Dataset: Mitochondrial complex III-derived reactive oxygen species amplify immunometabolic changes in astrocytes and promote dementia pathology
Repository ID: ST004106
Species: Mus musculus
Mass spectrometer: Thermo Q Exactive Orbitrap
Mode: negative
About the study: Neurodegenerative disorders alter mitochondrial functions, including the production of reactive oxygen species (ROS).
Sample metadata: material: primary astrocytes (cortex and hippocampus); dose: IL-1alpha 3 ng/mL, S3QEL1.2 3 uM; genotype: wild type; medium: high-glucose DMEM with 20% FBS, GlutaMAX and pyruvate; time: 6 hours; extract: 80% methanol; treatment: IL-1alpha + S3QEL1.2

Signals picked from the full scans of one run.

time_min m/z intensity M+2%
13.93 424.903 5.8e4 -
13.93 502.860 5.3e4 -
13.93 368.925 4.7e4 -
13.93 492.069 4.5e4 -
13.93 382.887 3.9e4 -
13.93 225.999 3.7e4 -
13.95 306.908 3.8e5 -
13.95 288.959 2.1e5 -
13.95 149.009 1.4e5 -
13.95 290.948 9.8e4 -
13.95 402.896 6.4e4 -
13.95 366.936 5.9e4 -
13.95 522.881 5.2e4 -
13.95 140.994 4.3e4 -
13.97 626.125 1.6e5 -
13.97 489.076 1.3e5 -
13.99 440.132 2.7e5 -
13.99 306.999 4.2e4 -
13.99 630.818 3.3e4 -
13.99 354.838 2.9e4 -
14.01 259.013 4.1e5 -
14.01 236.023 2.1e5 -
14.01 276.937 7.5e4 -
14.01 171.066 6.0e4 -
14.01 121.040 2.8e4 -
14.04 303.083 2.8e5 -
14.04 401.060 1.5e5 -
14.04 285.073 5.8e4 -
14.04 432.856 3.4e4 -
14.04 308.057 3.2e4 -
14.06 209.030 1.8e5 -
14.06 538.109 1.4e5 -
14.06 588.075 1.2e5 -
14.06 436.827 3.1e4 -
14.06 116.972 3.1e4 -
14.08 210.931 5.2e4 -
14.08 232.902 5.1e4 -
14.08 374.846 3.3e4 -
14.08 313.004 3.0e4 -
14.10 165.040 9.8e4 -
14.10 242.007 7.0e4 -
14.10 96.973 5.9e4 -
14.10 179.020 5.0e4 -
14.10 114.936 3.9e4 -
14.12 208.934 1.3e5 -
14.12 640.140 1.3e5 -
14.12 252.924 1.2e5 -
14.12 238.981 9.3e4 -
14.12 356.861 7.7e4 -
14.12 434.851 7.1e4 -
14.12 410.880 6.0e4 -
14.12 352.890 5.2e4 -
14.12 176.944 3.7e4 -
14.12 396.854 3.3e4 -
14.12 396.895 3.2e4 -
14.12 534.819 2.9e4 -
14.12 294.927 2.8e4 -
14.14 334.879 4.5e5 -
14.14 194.906 4.0e5 -
14.14 314.880 2.4e5 -
14.14 236.903 1.9e5 -
14.14 394.846 8.7e4 -
14.14 260.975 7.2e4 -
14.14 195.906 6.6e4 -
14.14 255.913 6.3e4 -
14.14 280.909 5.5e4 -
14.14 276.895 5.0e4 -
14.14 456.847 4.9e4 -
14.14 472.963 4.8e4 -
14.14 378.886 4.5e4 -
14.14 256.910 4.2e4 -
14.14 272.924 3.8e4 -
14.14 475.060 3.6e4 -
14.14 332.891 3.3e4 -
14.14 260.963 3.0e4 -
14.14 296.869 3.0e4 -
14.17 336.887 1.9e5 -
14.17 450.981 1.6e5 -
14.17 175.998 1.0e5 -
14.17 154.928 6.9e4 -
14.17 570.940 6.5e4 -
14.17 374.986 4.4e4 -
14.17 476.820 4.2e4 -
14.17 159.965 3.3e4 -
14.17 158.925 3.2e4 -
14.19 289.068 3.6e5 -
14.19 261.073 1.2e5 -
14.19 271.057 9.6e4 -
14.19 298.931 9.4e4 -
14.19 234.913 7.4e4 -
14.19 387.045 6.3e4 -
14.19 272.883 4.2e4 -
14.19 408.891 3.5e4 -
14.21 384.886 5.8e4 -
14.21 436.840 3.7e4 -
14.21 238.910 2.9e4 -
14.23 205.035 2.3e5 -
14.23 296.894 2.8e4 -
14.25 535.084 1.7e5 -
14.25 247.057 1.6e5 -
